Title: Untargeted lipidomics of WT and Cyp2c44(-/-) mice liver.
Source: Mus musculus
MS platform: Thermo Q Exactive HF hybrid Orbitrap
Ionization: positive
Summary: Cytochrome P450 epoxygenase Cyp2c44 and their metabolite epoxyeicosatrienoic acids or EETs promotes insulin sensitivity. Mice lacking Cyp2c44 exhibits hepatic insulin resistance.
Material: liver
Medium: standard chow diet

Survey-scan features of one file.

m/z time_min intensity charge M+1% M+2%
223.1690 0.12 2.6e6 - - -
267.1587 0.12 1.7e6 - - -
240.1591 0.12 1.1e6 - - -
227.1275 0.14 2.0e6 - - -
213.1634 0.17 3.0e6 - - -
231.1160 0.17 1.8e6 - - -
213.1845 0.17 1.7e6 - - -
231.1740 0.18 5.2e6 - - -
233.1897 0.18 1.1e6 - - -
221.1533 0.19 5.0e6 - - -
228.1592 0.19 9.0e5 - - -
205.1583 0.21 5.2e6 - - -
205.1220 0.21 3.4e6 - - -
237.1482 0.21 2.3e6 - - -
242.1747 0.21 1.9e6 - - -
227.2002 0.21 1.7e6 - - -
219.1377 0.21 1.5e6 - - -
239.1276 0.21 1.5e6 - - -
255.1589 0.21 1.1e6 - - -
209.1532 0.23 9.3e6 - - -
207.1376 0.23 9.3e6 - - -
236.2006 0.23 1.9e6 - - -
256.2632 0.23 1.6e6 - - -
245.2261 0.30 2.1e6 - - -
221.1170 0.30 2.0e6 - - -
247.1688 0.30 1.8e6 - - -
324.2892 0.30 1.4e6 - - -
235.2054 0.30 9.2e5 - - -
233.1533 0.31 2.1e6 - - -
256.2348 0.31 2.0e6 - - -
249.1845 0.33 9.2e5 - - -
419.3512 0.34 9.5e5 - - -
259.2053 0.38 5.3e6 - - -
238.2162 0.38 1.6e6 1 21 -
285.2058 0.38 1.0e6 - - -
236.1723 0.38 9.0e5 - - -
269.2471 0.40 2.5e6 - - -
258.2505 0.42 3.7e6 - - -
253.2159 0.42 2.2e6 - - -
271.2627 0.44 6.1e6 - - -
209.1169 0.44 2.8e6 - - -
271.2264 0.44 2.5e6 1 22 -
301.2926 0.44 2.1e6 - - -
274.2736 0.44 1.4e6 1 21 -
239.2002 0.44 1.3e6 1 23 -
240.2399 0.44 1.2e6 - - -
235.1326 0.44 1.1e6 - - -
311.2213 0.44 1.1e6 - - -
246.1697 0.44 1.1e6 - - -
231.1591 0.44 1.1e6 - - -
251.2003 0.44 9.2e5 - - -
201.1633 0.45 8.9e6 - - -
241.1947 0.45 3.5e6 1 22 -
241.1431 0.45 1.7e6 - - -
245.1532 0.45 1.5e6 - - -
253.1795 0.45 1.2e6 - - -
267.1951 0.45 1.0e6 - - -
224.1359 0.45 9.8e5 - - -
241.1796 0.45 8.6e5 - - -
221.1897 0.46 6.5e6 - - -
265.2522 0.46 4.9e6 1 22 -
299.2935 0.46 2.5e6 - - -
225.2210 0.46 1.2e6 - - -
282.2505 0.47 5.0e6 - - -
235.1690 0.47 4.6e6 - - -
269.2109 0.47 2.6e6 - - -
272.2580 0.47 2.5e6 1 18 -
241.2158 0.47 1.6e6 - - -
253.1432 0.47 1.1e6 - - -
260.2086 0.47 1.1e6 - - -
249.2210 0.47 1.0e6 - - -
219.1741 0.49 8.2e6 1 17 -
211.1325 0.49 5.8e6 - - -
237.1846 0.49 3.1e6 - - -
211.1689 0.49 2.4e6 - - -
251.1639 0.49 2.2e6 - - -
207.1740 0.49 2.2e6 - - -
217.1583 0.49 2.1e6 - - -
249.1482 0.49 1.7e6 - - -
239.1638 0.49 1.6e6 1 16 -
227.1639 0.49 1.4e6 - - -
232.1773 0.49 9.9e5 - - -
225.1482 0.51 9.5e6 1 15 -
239.2366 0.51 6.7e6 - - -
285.2782 0.51 3.6e6 1 21 -
237.2210 0.51 2.8e6 - - -
225.1846 0.51 2.1e6 - - -
245.1896 0.51 9.5e5 - - -
223.1326 0.53 6.8e6 - - -
221.1395 0.53 4.5e6 - - -
267.2679 0.53 1.5e6 - - -
239.1499 0.53 1.2e6 - - -
334.1863 0.58 3.5e6 - - -
318.1914 0.58 3.3e6 - - -
304.1757 0.58 1.8e6 - - -
288.1808 0.58 1.7e6 1 12 -
274.1651 0.58 1.5e6 - - -
262.1651 0.58 1.3e6 - - -
260.1495 0.58 1.1e6 - - -
302.1964 0.58 1.0e6 - - -
